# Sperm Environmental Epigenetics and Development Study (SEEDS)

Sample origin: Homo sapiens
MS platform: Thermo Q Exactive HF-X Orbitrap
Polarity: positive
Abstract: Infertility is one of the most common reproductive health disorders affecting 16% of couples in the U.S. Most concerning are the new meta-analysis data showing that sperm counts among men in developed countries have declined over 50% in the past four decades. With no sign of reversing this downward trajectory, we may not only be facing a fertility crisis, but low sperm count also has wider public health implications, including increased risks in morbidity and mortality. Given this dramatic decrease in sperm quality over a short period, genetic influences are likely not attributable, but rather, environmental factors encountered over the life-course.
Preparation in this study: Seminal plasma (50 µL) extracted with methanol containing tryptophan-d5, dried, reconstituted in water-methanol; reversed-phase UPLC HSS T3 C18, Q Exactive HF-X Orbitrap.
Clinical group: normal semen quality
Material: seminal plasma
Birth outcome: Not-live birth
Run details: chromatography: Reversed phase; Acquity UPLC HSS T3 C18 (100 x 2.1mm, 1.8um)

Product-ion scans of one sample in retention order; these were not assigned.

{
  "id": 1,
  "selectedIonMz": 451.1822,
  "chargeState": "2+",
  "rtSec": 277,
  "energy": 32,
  "MZ": [87.0554, 170.0447, 187.0714, 201.1235, 204.0980, 225.0186, 229.1183, 243.0286, 344.1460, 355.1288, 381.1083, 453.1293, 470.1561, 471.1581],
  "int": [185, 169, 263, 606, 535, 196, 261, 154, 160, 159, 136, 142, 1000, 143]
}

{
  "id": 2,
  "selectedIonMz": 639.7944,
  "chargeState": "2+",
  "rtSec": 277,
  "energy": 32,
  "MZ": [101.0711, 106.0501, 129.1024, 175.0716, 181.0606, 193.0822, 216.0980, 303.1290, 337.1506, 355.1616, 383.1561, 639.7947, 754.3402, 853.4090],
  "int": [526, 482, 486, 342, 260, 863, 459, 256, 325, 1000, 364, 460, 257, 301]
}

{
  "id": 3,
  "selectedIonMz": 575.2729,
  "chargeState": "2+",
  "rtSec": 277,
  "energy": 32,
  "MZ": [84.0445, 84.0813, 86.0966, 101.0712, 106.0500, 110.0721, 126.0556, 129.1026, 130.0503, 147.0769, 193.0820, 201.1231, 274.0919, 575.2792],
  "int": [1000, 381, 274, 542, 328, 755, 343, 546, 277, 288, 573, 456, 276, 474]
}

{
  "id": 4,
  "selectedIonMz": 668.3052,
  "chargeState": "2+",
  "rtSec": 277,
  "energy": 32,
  "MZ": [101.0711, 106.0501, 129.1023, 141.0659, 159.0768, 175.0717, 187.0721, 193.0824, 216.0981, 615.7845, 659.3007, 659.7927, 668.3081, 928.4353],
  "int": [490, 423, 521, 509, 688, 341, 514, 864, 582, 359, 318, 316, 1000, 413]
}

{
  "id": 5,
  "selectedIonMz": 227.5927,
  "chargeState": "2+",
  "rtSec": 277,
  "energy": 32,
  "MZ": [86.0965, 112.1127, 141.1027, 156.0814, 169.0710, 170.0794, 179.0848, 183.1128, 183.9128, 191.5827, 210.9911, 219.0796, 227.5921, 230.0022],
  "int": [1000, 88, 78, 50, 78, 97, 58, 81, 139, 109, 57, 141, 58, 61]
}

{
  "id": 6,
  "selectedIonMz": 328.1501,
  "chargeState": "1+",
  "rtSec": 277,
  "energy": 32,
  "MZ": [69.0701, 86.0966, 88.0394, 114.0914, 124.0395, 141.1025, 167.1180, 184.0968, 193.0974, 211.1079, 215.0639, 239.1020, 264.1343, 328.1528],
  "int": [170, 344, 309, 197, 240, 412, 227, 207, 507, 1000, 146, 336, 420, 690]
}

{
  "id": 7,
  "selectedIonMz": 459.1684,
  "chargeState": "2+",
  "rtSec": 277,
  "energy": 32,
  "MZ": [84.0446, 86.0965, 102.0552, 116.0709, 124.0396, 141.0660, 159.0767, 187.0713, 201.1237, 204.0980, 230.1587, 486.1289, 594.2485, 594.7476],
  "int": [583, 354, 453, 342, 423, 1000, 954, 795, 874, 840, 333, 349, 930, 543]
}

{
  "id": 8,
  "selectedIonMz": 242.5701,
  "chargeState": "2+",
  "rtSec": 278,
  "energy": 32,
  "MZ": [88.0396, 90.0550, 104.1073, 183.9123, 184.0486, 184.5484, 185.0458, 185.5558, 190.0495, 196.9212, 201.9227, 227.9393, 229.0002, 335.0677],
  "int": [241, 354, 181, 1000, 511, 248, 296, 140, 154, 146, 258, 330, 221, 139]
}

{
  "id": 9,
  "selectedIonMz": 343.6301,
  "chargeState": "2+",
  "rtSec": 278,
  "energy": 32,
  "MZ": [86.0965, 87.0554, 88.0395, 110.0713, 130.0651, 141.1024, 156.1028, 159.0919, 183.1129, 201.1235, 202.1262, 229.1185, 253.0925, 305.5964],
  "int": [208, 228, 101, 58, 60, 59, 52, 38, 67, 1000, 51, 266, 32, 43]
}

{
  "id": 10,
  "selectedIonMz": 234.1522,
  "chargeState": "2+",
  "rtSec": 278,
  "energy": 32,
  "MZ": [72.0809, 86.0966, 88.0394, 110.0719, 123.0553, 145.0500, 154.5381, 156.0770, 163.5441, 176.0401, 234.1488, 269.1631, 282.0540, 368.2310],
  "int": [891, 117, 166, 312, 89, 287, 116, 1000, 182, 140, 108, 127, 105, 107]
}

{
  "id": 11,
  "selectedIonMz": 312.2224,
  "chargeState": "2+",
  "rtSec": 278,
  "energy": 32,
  "MZ": [58.0654, 84.0808, 98.0956, 112.1122, 285.6980, 294.7051, 295.2083, 299.0614, 303.1195, 303.2169, 303.7105, 304.2122, 312.2226, 495.3044],
  "int": [132, 166, 42, 242, 46, 160, 66, 157, 55, 158, 288, 92, 1000, 42]
}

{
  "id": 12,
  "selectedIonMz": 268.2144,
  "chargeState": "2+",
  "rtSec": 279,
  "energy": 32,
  "MZ": [58.0655, 81.0700, 84.0809, 98.0966, 99.0806, 112.1122, 129.1391, 201.6599, 210.1727, 250.6961, 259.2097, 259.7040, 268.2145, 419.3379],
  "int": [293, 1000, 392, 219, 802, 826, 218, 394, 354, 308, 351, 425, 937, 266]
}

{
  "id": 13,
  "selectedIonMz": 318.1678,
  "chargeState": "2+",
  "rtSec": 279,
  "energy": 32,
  "MZ": [84.0445, 85.0283, 110.0714, 130.0498, 156.0762, 203.6275, 246.1552, 255.1609, 269.1552, 286.1611, 286.6666, 295.1646, 295.6773, 318.1682],
  "int": [290, 203, 334, 485, 151, 170, 275, 223, 213, 148, 125, 506, 608, 1000]
}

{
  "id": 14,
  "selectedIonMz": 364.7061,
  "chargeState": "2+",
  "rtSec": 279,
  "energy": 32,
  "MZ": [70.0653, 84.0446, 86.0964, 110.0585, 128.0708, 166.1141, 222.6562, 230.6363, 286.6438, 287.1787, 308.1644, 308.6662, 343.1844, 364.7060],
  "int": [95, 82, 93, 70, 87, 54, 81, 83, 55, 117, 347, 103, 57, 1000]
}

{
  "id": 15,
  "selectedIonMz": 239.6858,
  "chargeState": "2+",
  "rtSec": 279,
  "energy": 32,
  "MZ": [72.0808, 131.1180, 148.1129, 157.1183, 164.1255, 181.9179, 213.1618, 213.6625, 222.1669, 225.0476, 226.0479, 227.0223, 389.2816, 407.2901],
  "int": [566, 275, 179, 242, 209, 165, 1000, 341, 540, 928, 203, 295, 188, 489]
}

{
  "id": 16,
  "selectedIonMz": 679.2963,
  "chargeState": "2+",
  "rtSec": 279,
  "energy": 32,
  "MZ": [101.0709, 102.0547, 129.1027, 141.0659, 159.0762, 187.0707, 396.1795, 528.7482, 529.2406, 550.2666, 586.2593, 586.7673, 670.7805, 679.2960],
  "int": [26, 35, 32, 77, 67, 56, 23, 107, 102, 24, 118, 42, 29, 1000]
}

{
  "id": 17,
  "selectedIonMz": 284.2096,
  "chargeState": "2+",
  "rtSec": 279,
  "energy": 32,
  "MZ": [58.0653, 81.0698, 84.0809, 99.0804, 110.0716, 112.1120, 243.6873, 257.6846, 266.1984, 266.6941, 275.2047, 275.7001, 284.2105, 286.0112],
  "int": [281, 237, 356, 143, 163, 542, 123, 159, 149, 425, 448, 290, 1000, 199]
}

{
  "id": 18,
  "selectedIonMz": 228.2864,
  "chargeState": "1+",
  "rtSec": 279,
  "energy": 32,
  "MZ": [69.0700, 70.0652, 86.0964, 116.0706],
  "int": [39, 104, 687, 1000]
}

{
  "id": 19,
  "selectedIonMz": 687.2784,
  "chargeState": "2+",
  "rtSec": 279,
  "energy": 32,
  "MZ": [110.0715, 111.0743, 253.0932, 254.0959, 349.1245, 350.1229, 367.1355, 368.1314, 457.1832, 458.1804, 482.1606, 483.1666, 687.2722, 697.6997],
  "int": [737, 75, 241, 82, 103, 111, 110, 79, 102, 129, 125, 142, 1000, 72]
}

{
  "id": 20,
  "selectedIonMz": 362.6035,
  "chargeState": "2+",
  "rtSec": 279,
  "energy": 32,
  "MZ": [86.0970, 110.0730, 130.0654, 132.0819, 159.0919, 170.0607, 188.0709, 202.5562, 215.5648, 353.5974, 354.1021, 362.6051, 520.1182, 538.1228],
  "int": [89, 98, 1000, 106, 760, 86, 241, 222, 152, 556, 153, 438, 89, 94]
}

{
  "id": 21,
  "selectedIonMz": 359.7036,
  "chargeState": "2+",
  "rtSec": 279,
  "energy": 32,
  "MZ": [59.4253, 72.0812, 86.0963, 110.0714, 178.1324, 185.1653, 223.1556, 251.1509, 269.1577, 271.0019, 294.1571, 359.7031, 450.2406, 468.2587],
  "int": [38, 37, 163, 1000, 47, 82, 124, 161, 62, 276, 113, 305, 53, 46]
}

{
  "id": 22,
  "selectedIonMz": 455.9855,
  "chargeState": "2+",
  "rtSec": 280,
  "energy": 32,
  "MZ": [70.0653, 84.0448, 84.0808, 110.0715, 120.0801, 129.1021, 136.0757, 155.0430, 268.1283, 269.1279, 339.1601, 340.1665, 367.1287, 384.1559],
  "int": [488, 264, 206, 706, 200, 239, 214, 380, 335, 485, 265, 699, 381, 1000]
}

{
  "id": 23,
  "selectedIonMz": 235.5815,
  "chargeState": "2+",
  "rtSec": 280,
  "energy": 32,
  "MZ": [86.0963, 169.0626, 178.0682, 178.5650, 187.0737, 187.5743, 190.5660, 199.5720, 225.0187, 235.5814, 243.0310, 284.0912, 302.7861, 355.1280],
  "int": [125, 60, 335, 70, 1000, 101, 100, 106, 147, 432, 83, 59, 62, 92]
}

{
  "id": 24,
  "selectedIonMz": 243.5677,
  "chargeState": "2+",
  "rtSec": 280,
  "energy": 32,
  "MZ": [60.0812, 83.0492, 85.0285, 101.0600, 185.0811],
  "int": [44, 147, 1000, 50, 604]
}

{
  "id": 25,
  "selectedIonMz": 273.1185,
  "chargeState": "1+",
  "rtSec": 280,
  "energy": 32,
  "MZ": [77.9686, 149.0690, 158.0190, 160.0351, 202.9114, 216.0481, 226.9566, 255.1101, 258.8990, 273.1183],
  "int": [8, 5, 11, 21, 14, 57, 11, 10, 18, 1000]
}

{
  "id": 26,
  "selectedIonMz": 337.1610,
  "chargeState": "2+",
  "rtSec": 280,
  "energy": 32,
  "MZ": [70.0651, 72.0806, 84.0444, 98.0965, 102.0549, 112.0869, 114.0551, 148.0609, 152.0701, 195.1132, 213.1235, 241.1274, 319.1350, 433.2039],
  "int": [259, 253, 323, 268, 283, 194, 260, 181, 297, 258, 1000, 164, 173, 849]
}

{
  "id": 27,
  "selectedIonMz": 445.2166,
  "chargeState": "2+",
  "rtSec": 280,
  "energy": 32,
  "MZ": [72.0808, 84.0444, 84.0808, 101.0710, 102.0550, 118.0863, 129.1023, 239.1502, 240.1339, 337.1506, 355.1611, 361.2079, 472.2428, 489.2665],
  "int": [1000, 396, 193, 125, 189, 238, 676, 179, 218, 211, 517, 196, 135, 123]
}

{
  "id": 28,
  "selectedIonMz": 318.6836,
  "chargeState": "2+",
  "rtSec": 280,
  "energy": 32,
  "MZ": [84.0444, 110.0716, 130.0498, 218.1597, 232.1570, 246.1549, 255.1604, 269.1571, 292.1587, 295.6813, 296.1805, 318.6833, 352.2496, 454.2731],
  "int": [213, 214, 373, 96, 118, 174, 189, 185, 115, 361, 129, 1000, 94, 99]
}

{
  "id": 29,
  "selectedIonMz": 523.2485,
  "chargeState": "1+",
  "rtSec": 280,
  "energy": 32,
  "MZ": [273.1184, 523.2479],
  "int": [1000, 378]
}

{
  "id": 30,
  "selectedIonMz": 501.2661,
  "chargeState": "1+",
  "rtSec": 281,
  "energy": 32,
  "MZ": [273.1185],
  "int": [1000]
}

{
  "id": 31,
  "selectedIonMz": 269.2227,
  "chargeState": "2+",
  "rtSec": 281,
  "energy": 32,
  "MZ": [58.0654, 81.0700, 84.0808, 99.0806, 112.1121, 202.6670, 211.1802, 251.7043, 260.2166, 260.7091, 261.2110, 269.2219, 409.3033, 421.3531],
  "int": [210, 400, 242, 314, 424, 142, 110, 210, 130, 656, 198, 1000, 133, 109]
}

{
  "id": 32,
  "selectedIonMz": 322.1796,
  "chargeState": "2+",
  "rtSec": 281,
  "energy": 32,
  "MZ": [70.0654, 84.0446, 86.0966, 112.0870, 166.1147, 175.1202, 222.6578, 243.6432, 244.1456, 269.1264, 278.6644, 291.6699, 300.1846, 300.6858],
  "int": [95, 77, 120, 44, 107, 60, 114, 552, 96, 41, 47, 56, 1000, 279]
}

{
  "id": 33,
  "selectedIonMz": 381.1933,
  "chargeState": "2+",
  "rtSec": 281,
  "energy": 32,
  "MZ": [70.0287, 72.0809, 84.0812, 86.0967, 88.0397, 110.0710, 129.1025, 145.0598, 201.1250, 226.1177, 240.1351, 294.6708, 372.1870, 372.6819],
  "int": [260, 1000, 445, 394, 222, 224, 865, 160, 323, 429, 222, 171, 279, 225]
}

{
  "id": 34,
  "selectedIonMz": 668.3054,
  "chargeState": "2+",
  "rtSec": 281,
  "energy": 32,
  "MZ": [101.0710, 105.0659, 106.0505, 110.0715, 129.1023, 141.0668, 159.0772, 187.0696, 193.0824, 216.0984, 659.3009, 668.3015, 928.4109, 1015.4719],
  "int": [495, 233, 315, 393, 442, 414, 309, 335, 622, 405, 323, 1000, 224, 308]
}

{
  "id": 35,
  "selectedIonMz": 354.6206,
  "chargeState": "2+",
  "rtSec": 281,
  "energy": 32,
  "MZ": [55.0545, 72.0809, 84.0441, 84.0809, 129.1023, 181.0626, 210.0880, 222.1238, 226.1191, 227.0659, 238.0821, 272.1275, 284.0885, 337.1494],
  "int": [49, 1000, 170, 105, 334, 101, 55, 54, 72, 58, 55, 64, 116, 133]
}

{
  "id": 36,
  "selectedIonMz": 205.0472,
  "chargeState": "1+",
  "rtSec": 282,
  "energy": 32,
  "MZ": [122.9005, 127.9573, 144.0818, 146.0602, 159.0897, 172.9876, 187.0035, 188.0703, 190.9969, 205.0490],
  "int": [58, 97, 97, 639, 72, 239, 122, 1000, 498, 576]
}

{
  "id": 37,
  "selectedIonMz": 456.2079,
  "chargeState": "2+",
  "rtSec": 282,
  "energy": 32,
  "MZ": [72.0809, 84.0445, 84.0805, 102.0550, 129.1031, 240.1356, 267.0580, 355.1631, 391.6862, 397.6699, 406.6731, 447.2024, 447.7028, 456.2070],
  "int": [361, 225, 73, 186, 181, 72, 80, 137, 117, 167, 121, 765, 284, 1000]
}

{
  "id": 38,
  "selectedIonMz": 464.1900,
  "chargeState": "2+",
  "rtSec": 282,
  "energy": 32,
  "MZ": [72.0809, 84.0444, 226.1031, 342.1559, 348.1387, 350.1362, 396.6464, 399.6685, 405.6502, 406.1489, 414.6559, 455.1853, 455.6837, 464.1905],
  "int": [591, 204, 185, 295, 169, 151, 173, 277, 468, 173, 417, 792, 310, 1000]
}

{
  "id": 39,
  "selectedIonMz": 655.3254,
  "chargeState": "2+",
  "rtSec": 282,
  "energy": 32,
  "MZ": [105.0658, 110.0713, 129.1022, 207.1233, 216.0990, 235.1197, 319.1418, 465.2249, 564.7927, 565.2910, 655.3269, 691.8195, 692.3236, 764.3950],
  "int": [63, 299, 136, 70, 56, 52, 50, 45, 86, 44, 1000, 55, 50, 49]
}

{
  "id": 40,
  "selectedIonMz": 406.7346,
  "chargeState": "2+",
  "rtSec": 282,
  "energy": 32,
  "MZ": [70.0654, 72.0810, 84.0806, 86.0962, 112.1120, 127.0863, 129.1026, 186.1247, 251.1365, 302.8041, 326.6101, 384.7394, 385.2404, 720.1439],
  "int": [211, 253, 308, 198, 178, 138, 222, 143, 266, 123, 100, 1000, 311, 101]
}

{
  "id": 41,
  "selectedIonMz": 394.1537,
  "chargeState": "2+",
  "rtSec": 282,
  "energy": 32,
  "MZ": [58.6688, 70.0653, 84.0440, 84.0807, 86.0962, 100.9334, 102.0560, 110.0714, 120.0654, 129.1020, 130.0649, 156.0727, 384.1703, 384.5037],
  "int": [264, 835, 408, 863, 408, 335, 259, 583, 285, 1000, 298, 255, 500, 264]
}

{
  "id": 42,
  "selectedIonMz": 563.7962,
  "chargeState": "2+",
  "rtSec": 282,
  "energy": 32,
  "MZ": [84.0445, 84.0809, 106.0500, 110.0715, 129.1024, 141.1026, 185.0921, 217.0824, 240.1352, 260.1242, 563.7966, 678.3338, 867.4695, 868.4726],
  "int": [385, 493, 364, 269, 709, 141, 245, 145, 134, 935, 1000, 133, 339, 132]
}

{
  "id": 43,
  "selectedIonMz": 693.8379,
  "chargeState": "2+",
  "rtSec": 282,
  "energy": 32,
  "MZ": [105.5156, 110.0713, 129.1023, 157.4630, 266.1555, 604.6066, 637.2948, 693.8381, 1017.0485],
  "int": [101, 430, 216, 88, 104, 101, 195, 1000, 104]
}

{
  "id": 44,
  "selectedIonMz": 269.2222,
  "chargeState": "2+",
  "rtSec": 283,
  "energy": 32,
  "MZ": [58.0655, 81.0700, 84.0808, 98.0960, 99.0805, 112.1122, 129.1388, 202.6672, 251.7033, 260.2151, 260.7096, 261.2107, 269.2223, 409.3060],
  "int": [188, 318, 204, 91, 247, 387, 89, 73, 207, 107, 648, 194, 1000, 134]
}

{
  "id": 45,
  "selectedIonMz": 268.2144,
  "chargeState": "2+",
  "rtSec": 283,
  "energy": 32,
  "MZ": [58.0655, 81.0700, 84.0808, 99.0807, 112.1122, 129.1387, 201.6593, 210.1728, 250.6976, 259.2101, 259.7016, 268.2145, 291.2070, 419.3390],
  "int": [222, 1000, 373, 759, 709, 227, 374, 261, 169, 172, 243, 771, 178, 235]
}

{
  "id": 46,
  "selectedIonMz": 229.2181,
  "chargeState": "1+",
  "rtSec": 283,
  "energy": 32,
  "MZ": [70.0653, 86.0965, 116.0707],
  "int": [76, 560, 1000]
}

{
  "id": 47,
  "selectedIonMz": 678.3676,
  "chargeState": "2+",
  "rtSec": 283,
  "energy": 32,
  "MZ": [110.0715, 129.1023, 130.0502, 147.0766, 201.1235, 229.1177, 234.1088, 266.1617, 343.1607, 414.1987, 564.3059, 669.8589, 678.3683, 829.4537],
  "int": [182, 175, 53, 61, 218, 66, 69, 56, 77, 73, 50, 47, 1000, 46]
}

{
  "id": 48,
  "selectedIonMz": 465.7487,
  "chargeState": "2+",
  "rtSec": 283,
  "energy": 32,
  "MZ": [72.0808, 84.0445, 84.0809, 86.0964, 110.0716, 129.1024, 130.0503, 147.0760, 201.1236, 459.2304, 459.5559, 459.8897, 460.2431, 583.2886],
  "int": [285, 636, 467, 1000, 268, 505, 530, 366, 988, 300, 552, 309, 385, 290]
}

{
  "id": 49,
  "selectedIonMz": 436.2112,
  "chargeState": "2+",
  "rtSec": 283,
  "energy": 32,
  "MZ": [70.0653, 72.0813, 84.0446, 84.0811, 86.0965, 104.1077, 110.0711, 118.0866, 129.1024, 201.1226, 239.1517, 240.1376, 337.1507, 355.1597],
  "int": [203, 1000, 374, 451, 262, 192, 867, 358, 816, 296, 247, 347, 360, 656]
}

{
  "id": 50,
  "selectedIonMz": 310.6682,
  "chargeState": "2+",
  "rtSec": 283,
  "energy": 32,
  "MZ": [72.0809, 84.0444, 92.5585, 110.0711, 136.0761, 147.0775, 226.1396, 227.0884, 279.1566, 287.6624, 296.9108, 302.8082, 310.6698, 538.7410],
  "int": [433, 273, 178, 355, 336, 232, 198, 345, 207, 326, 321, 229, 1000, 214]
}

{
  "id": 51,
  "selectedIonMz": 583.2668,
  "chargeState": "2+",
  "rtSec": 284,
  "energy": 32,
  "MZ": [84.0448, 84.0809, 86.0963, 110.0714, 129.1025, 201.1240, 237.1342, 424.2073, 534.2734, 564.7430, 567.7660, 573.7710, 574.2693, 583.2720],
  "int": [94, 218, 102, 363, 225, 143, 126, 80, 222, 117, 98, 232, 88, 1000]
}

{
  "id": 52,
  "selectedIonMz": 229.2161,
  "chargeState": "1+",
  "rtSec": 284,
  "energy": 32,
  "MZ": [69.0700, 70.0653, 86.0965, 116.0707],
  "int": [31, 74, 569, 1000]
}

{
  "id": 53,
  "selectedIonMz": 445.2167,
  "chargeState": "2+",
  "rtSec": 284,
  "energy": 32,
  "MZ": [72.0808, 84.0446, 84.0810, 101.0712, 102.0557, 118.0865, 129.1026, 240.1350, 337.1467, 355.1614, 361.2090, 472.2425, 489.2696, 754.3264],
  "int": [1000, 497, 486, 212, 162, 253, 986, 202, 221, 597, 208, 178, 193, 178]
}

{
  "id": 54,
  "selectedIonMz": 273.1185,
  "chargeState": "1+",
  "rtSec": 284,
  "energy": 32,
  "MZ": [77.9684, 158.0193, 160.0353, 202.9098, 216.0477, 230.9060, 255.1069, 258.9019, 273.1184],
  "int": [6, 11, 19, 13, 59, 6, 7, 16, 1000]
}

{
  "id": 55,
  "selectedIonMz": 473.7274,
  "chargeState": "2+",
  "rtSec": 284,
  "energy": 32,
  "MZ": [72.0809, 84.0445, 84.0812, 102.0551, 124.0395, 129.1024, 141.0660, 159.0766, 187.0719, 240.1340, 355.1622, 361.2081, 380.6947, 760.3815],
  "int": [592, 237, 183, 321, 189, 541, 697, 1000, 641, 211, 172, 260, 213, 324]
}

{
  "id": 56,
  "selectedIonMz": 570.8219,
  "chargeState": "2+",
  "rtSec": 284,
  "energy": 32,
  "MZ": [84.0809, 86.0965, 110.0715, 129.1024, 130.0860, 147.1135, 201.1235, 229.1184, 266.1613, 343.1614, 456.7682, 561.8178, 562.3112, 570.8230],
  "int": [117, 150, 289, 187, 66, 75, 457, 96, 89, 75, 65, 89, 81, 1000]
}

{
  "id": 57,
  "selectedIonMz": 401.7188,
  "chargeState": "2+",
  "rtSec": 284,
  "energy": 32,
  "MZ": [72.0809, 84.0445, 84.0809, 86.0965, 102.0552, 129.1024, 147.1132, 185.1655, 226.1180, 231.0979, 261.1558, 332.1927, 354.1656, 431.2613],
  "int": [528, 419, 224, 1000, 265, 616, 273, 194, 196, 201, 295, 917, 257, 384]
}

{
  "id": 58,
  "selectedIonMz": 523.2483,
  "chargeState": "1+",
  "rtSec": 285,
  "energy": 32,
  "MZ": [273.1184, 523.2479],
  "int": [1000, 393]
}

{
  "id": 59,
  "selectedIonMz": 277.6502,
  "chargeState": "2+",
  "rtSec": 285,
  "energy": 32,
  "MZ": [70.0652, 74.0601, 84.0447, 110.0714, 116.0710, 120.0807, 157.1523, 161.0934, 166.0869, 231.1118, 235.1181, 251.1495, 338.1783, 453.2415],
  "int": [164, 880, 428, 1000, 413, 485, 345, 215, 441, 319, 178, 257, 224, 177]
}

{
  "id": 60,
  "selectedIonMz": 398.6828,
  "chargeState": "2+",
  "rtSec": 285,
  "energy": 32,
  "MZ": [84.0444, 84.0808, 86.0964, 101.0713, 110.0714, 129.1023, 130.0499, 136.0874, 147.0767, 164.0821, 201.1237, 241.0790, 277.1664, 460.2287],
  "int": [1000, 505, 505, 248, 531, 357, 742, 607, 813, 724, 576, 212, 379, 250]
}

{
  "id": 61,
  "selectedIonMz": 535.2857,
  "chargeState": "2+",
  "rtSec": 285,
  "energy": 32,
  "MZ": [84.0808, 98.0965, 110.0715, 112.1121, 129.1029, 129.1384, 203.1027, 407.2901, 419.3365, 461.3387, 517.4109, 535.2786, 867.4684, 868.4628],
  "int": [515, 184, 130, 634, 373, 434, 1000, 374, 159, 165, 288, 409, 268, 115]
}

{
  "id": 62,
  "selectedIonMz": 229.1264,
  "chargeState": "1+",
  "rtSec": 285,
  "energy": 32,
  "MZ": [70.0652, 86.0964, 116.0706],
  "int": [75, 565, 1000]
}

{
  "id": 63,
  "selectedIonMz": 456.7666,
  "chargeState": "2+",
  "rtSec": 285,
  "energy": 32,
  "MZ": [84.0809, 86.0965, 110.0714, 116.0710, 129.1024, 130.0864, 147.1127, 158.0927, 186.0876, 229.1547, 447.7626, 448.2555, 456.7669, 614.3620],
  "int": [232, 212, 388, 100, 304, 110, 119, 266, 198, 184, 106, 192, 1000, 103]
}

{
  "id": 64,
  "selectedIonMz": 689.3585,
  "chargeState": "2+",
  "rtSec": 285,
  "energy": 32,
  "MZ": [110.0715, 129.1023, 173.1286, 183.1131, 201.1234, 296.1975, 584.6002, 584.9294, 585.2591, 622.2895, 622.6252, 876.3878, 876.8871, 877.3862],
  "int": [382, 379, 311, 406, 448, 385, 484, 394, 187, 193, 191, 1000, 873, 419]
}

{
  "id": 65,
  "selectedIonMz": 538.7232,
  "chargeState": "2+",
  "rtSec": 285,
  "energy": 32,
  "MZ": [84.0446, 84.0809, 98.0967, 110.0714, 112.1120, 113.1155, 129.1386, 130.0660, 130.1420, 133.0606, 409.3036, 410.3109, 464.3567, 520.4288],
  "int": [193, 504, 254, 283, 1000, 277, 691, 201, 247, 471, 262, 616, 503, 285]
}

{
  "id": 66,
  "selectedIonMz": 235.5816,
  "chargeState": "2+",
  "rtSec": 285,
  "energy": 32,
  "MZ": [70.0651, 72.0810, 86.0969, 114.0238, 122.0796, 151.0652, 178.0688, 187.0733, 187.5756, 199.5735, 220.9857, 221.9811, 235.5821, 243.0291],
  "int": [108, 89, 265, 82, 216, 95, 281, 1000, 118, 109, 100, 116, 345, 82]
}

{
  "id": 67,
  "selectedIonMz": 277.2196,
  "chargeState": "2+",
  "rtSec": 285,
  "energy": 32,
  "MZ": [74.0602, 84.0444, 110.0712, 116.0713, 120.0806, 157.1523, 161.0925, 166.0873, 231.1132, 235.1176, 251.1518, 320.1723, 338.1816, 453.2430],
  "int": [809, 348, 1000, 340, 384, 281, 206, 281, 290, 179, 257, 194, 232, 170]
}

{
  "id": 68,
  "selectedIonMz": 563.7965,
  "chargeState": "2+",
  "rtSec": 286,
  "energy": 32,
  "MZ": [84.0446, 84.0807, 86.0965, 106.0500, 110.0716, 129.1022, 141.1020, 217.0831, 260.1234, 364.2475, 519.3173, 563.7894, 678.3373, 678.6520],
  "int": [652, 652, 282, 561, 1000, 757, 227, 255, 239, 429, 268, 345, 259, 214]
}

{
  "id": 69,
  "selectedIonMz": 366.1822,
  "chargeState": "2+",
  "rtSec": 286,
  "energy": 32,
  "MZ": [70.0650, 86.0962, 95.5666, 110.0716, 126.5785, 138.0552, 168.0642, 178.1346, 216.7304, 220.1057, 223.1554, 251.1505, 302.7802, 491.4307],
  "int": [253, 205, 178, 1000, 188, 571, 365, 245, 165, 168, 587, 690, 190, 198]
}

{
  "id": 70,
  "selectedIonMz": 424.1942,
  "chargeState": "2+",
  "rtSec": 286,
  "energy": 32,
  "MZ": [60.0449, 70.0653, 72.0809, 84.0443, 84.0809, 86.0965, 101.0709, 104.0533, 106.0504, 110.0716, 129.1024, 143.1183, 187.1449, 201.1240],
  "int": [147, 877, 1000, 234, 368, 563, 155, 140, 148, 423, 385, 110, 371, 118]
}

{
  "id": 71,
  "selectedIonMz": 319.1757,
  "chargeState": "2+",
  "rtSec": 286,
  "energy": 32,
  "MZ": [84.0445, 85.0285, 110.0716, 130.0502, 232.1585, 246.1538, 246.6564, 255.1585, 269.1573, 287.1659, 296.1726, 296.6752, 310.1698, 319.1764],
  "int": [115, 127, 122, 144, 80, 247, 86, 97, 103, 99, 477, 136, 111, 1000]
}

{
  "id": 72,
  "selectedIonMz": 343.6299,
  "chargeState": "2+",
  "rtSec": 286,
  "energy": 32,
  "MZ": [84.0809, 87.0553, 88.0393, 110.0716, 130.0660, 159.0916, 201.1232, 207.1244, 305.5971, 308.1452, 314.1450, 322.4878, 328.4946, 328.8279],
  "int": [353, 426, 228, 1000, 680, 357, 423, 187, 436, 209, 209, 254, 479, 215]
}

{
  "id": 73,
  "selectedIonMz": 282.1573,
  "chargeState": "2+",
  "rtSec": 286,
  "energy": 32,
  "MZ": [109.0635, 110.0715, 156.0779, 199.1164, 227.1460, 241.1438, 241.6419, 250.1496, 250.6478, 259.1547, 259.6561, 273.1515, 282.1576, 300.0615],
  "int": [65, 410, 63, 121, 206, 467, 179, 844, 310, 896, 248, 279, 1000, 291]
}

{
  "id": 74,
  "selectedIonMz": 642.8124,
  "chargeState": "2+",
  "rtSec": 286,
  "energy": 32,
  "MZ": [110.0714, 127.0865, 141.1026, 169.0974, 186.1239, 214.1185, 546.7778, 590.2966, 633.8110, 634.3026, 642.8117, 955.4821, 972.4366, 1071.5122],
  "int": [676, 96, 109, 119, 563, 228, 86, 91, 164, 107, 1000, 98, 87, 171]
}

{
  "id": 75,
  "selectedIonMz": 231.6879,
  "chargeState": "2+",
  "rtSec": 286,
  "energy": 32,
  "MZ": [70.0653, 72.0809, 85.0285, 86.0965, 87.1001, 88.1039, 116.0707, 117.0742, 118.0754, 119.0783, 173.0822, 214.1714, 223.1761, 391.2956],
  "int": [92, 63, 128, 870, 433, 124, 745, 764, 1000, 46, 50, 62, 44, 58]
}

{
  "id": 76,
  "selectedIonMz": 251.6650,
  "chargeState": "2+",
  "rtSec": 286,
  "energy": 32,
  "MZ": [84.0442, 84.0810, 86.0964, 129.0658, 129.1015, 130.0865, 138.0527, 139.0563, 147.1131, 154.0840, 197.1280, 260.1974],
  "int": [46, 105, 286, 32, 59, 193, 1000, 39, 185, 493, 108, 45]
}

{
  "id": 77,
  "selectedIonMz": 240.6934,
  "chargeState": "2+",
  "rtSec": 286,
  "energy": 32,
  "MZ": [72.0809, 84.0809, 158.1254, 165.1334, 174.1386, 214.1697, 214.6711, 222.6818, 223.1753, 223.6766, 227.0207, 229.0007, 391.2969, 409.3064],
  "int": [1000, 197, 186, 520, 336, 801, 222, 244, 838, 219, 278, 266, 324, 677]
}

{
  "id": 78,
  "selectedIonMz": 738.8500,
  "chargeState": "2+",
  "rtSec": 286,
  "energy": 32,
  "MZ": [102.0550, 129.1023, 241.0812, 355.1617, 552.2943, 576.3115, 609.8093, 674.3284, 674.8300, 691.3384, 729.8489, 730.3331, 738.8538, 819.4338],
  "int": [57, 88, 51, 62, 73, 85, 94, 216, 87, 82, 174, 101, 1000, 61]
}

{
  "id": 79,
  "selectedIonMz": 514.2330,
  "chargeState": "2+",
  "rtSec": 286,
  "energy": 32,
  "MZ": [72.0808, 84.0446, 84.0807, 86.0965, 110.0713, 129.1013, 207.1234, 236.0673, 421.7141, 483.2357, 492.2388, 492.7421, 585.9315, 705.3578],
  "int": [241, 148, 253, 252, 713, 259, 235, 193, 211, 197, 1000, 427, 188, 131]
}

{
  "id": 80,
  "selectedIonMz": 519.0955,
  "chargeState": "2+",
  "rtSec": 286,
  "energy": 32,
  "MZ": [72.0808, 84.0445, 84.0808, 86.0965, 87.1001, 110.0714, 128.1072, 129.1021, 173.1287, 183.1135, 187.1442, 201.1234, 585.9380, 586.2662],
  "int": [719, 182, 282, 1000, 174, 510, 174, 363, 250, 184, 250, 227, 373, 642]
}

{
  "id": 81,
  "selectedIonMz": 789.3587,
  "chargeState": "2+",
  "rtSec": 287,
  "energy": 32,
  "MZ": [110.0714, 129.1023, 235.0822, 253.0923, 482.1670, 674.8170, 675.3187, 698.8083, 772.3273, 780.3458, 780.8520, 781.3323, 789.3487, 1096.5469],
  "int": [334, 72, 33, 72, 45, 92, 44, 42, 42, 41, 126, 42, 1000, 54]
}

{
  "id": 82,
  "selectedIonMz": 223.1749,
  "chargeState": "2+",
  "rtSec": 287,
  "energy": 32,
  "MZ": [207.0324, 209.0117, 225.0430, 226.0434, 227.0217],
  "int": [94, 35, 1000, 57, 89]
}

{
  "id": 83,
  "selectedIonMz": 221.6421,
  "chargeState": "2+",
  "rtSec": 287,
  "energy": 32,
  "MZ": [70.0652, 84.9597, 86.0964, 104.1068, 116.0706, 161.9589, 163.0386, 197.1058, 207.9670, 213.1621, 214.1309, 214.1710, 288.3449],
  "int": [467, 165, 258, 308, 1000, 194, 231, 606, 221, 185, 685, 121, 153]
}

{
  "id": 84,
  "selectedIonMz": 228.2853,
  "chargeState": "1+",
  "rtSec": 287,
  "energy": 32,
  "MZ": [69.0700, 70.0652, 86.0965, 116.0706],
  "int": [32, 89, 622, 1000]
}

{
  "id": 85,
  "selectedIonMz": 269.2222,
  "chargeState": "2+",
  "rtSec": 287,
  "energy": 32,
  "MZ": [81.0699, 99.0804, 112.1121, 182.0578, 210.0527, 260.7096, 269.2226],
  "int": [79, 62, 56, 500, 1000, 66, 122]
}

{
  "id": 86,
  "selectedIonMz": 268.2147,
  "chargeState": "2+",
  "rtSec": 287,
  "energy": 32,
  "MZ": [81.0700, 84.0809, 98.0968, 99.0804, 112.1121, 129.1381, 182.0578, 201.6594, 210.0526, 210.1728, 259.2092, 259.7027, 268.2141, 419.3396],
  "int": [266, 83, 48, 213, 178, 61, 478, 112, 1000, 78, 48, 55, 203, 66]
}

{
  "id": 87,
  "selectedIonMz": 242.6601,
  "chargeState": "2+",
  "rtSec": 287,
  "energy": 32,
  "MZ": [84.0445, 84.0809, 86.0965, 129.0673, 129.1021, 130.0865, 147.1129, 183.9119, 193.1327, 197.1287, 201.9221, 227.9376, 260.1951, 373.2565],
  "int": [128, 760, 1000, 107, 184, 623, 469, 285, 69, 257, 75, 96, 74, 75]
}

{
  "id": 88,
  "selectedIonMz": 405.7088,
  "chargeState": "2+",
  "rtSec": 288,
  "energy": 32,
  "MZ": [84.0808, 86.0965, 87.0553, 95.0604, 110.0714, 129.1023, 136.0871, 164.0820, 227.1396, 292.1403, 327.1717, 375.1993, 383.7137, 384.2151],
  "int": [282, 556, 218, 158, 444, 399, 519, 312, 156, 230, 213, 177, 1000, 332]
}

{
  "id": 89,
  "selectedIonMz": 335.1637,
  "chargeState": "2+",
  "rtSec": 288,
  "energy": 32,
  "MZ": [70.0656, 72.0446, 74.0600, 86.0966, 110.0716, 118.0500, 160.0609, 166.0622, 187.1086, 205.0825, 251.1516, 262.6446, 324.1662, 338.1862],
  "int": [331, 213, 327, 163, 1000, 391, 213, 169, 725, 362, 401, 215, 198, 174]
}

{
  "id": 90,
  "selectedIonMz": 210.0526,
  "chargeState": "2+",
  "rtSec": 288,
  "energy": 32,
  "MZ": [71.9291, 149.9619, 179.0411, 182.0578, 183.9120, 188.0471, 192.1019, 197.0527, 197.9246, 201.5507, 201.6578, 210.0492, 295.9812],
  "int": [56, 82, 92, 1000, 75, 201, 73, 117, 67, 55, 139, 77, 52]
}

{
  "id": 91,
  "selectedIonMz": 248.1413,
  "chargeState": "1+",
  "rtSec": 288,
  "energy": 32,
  "MZ": [60.0811, 61.0843, 145.0843, 146.0603, 147.0636, 188.0708, 189.0741],
  "int": [274, 71, 62, 182, 313, 299, 1000]
}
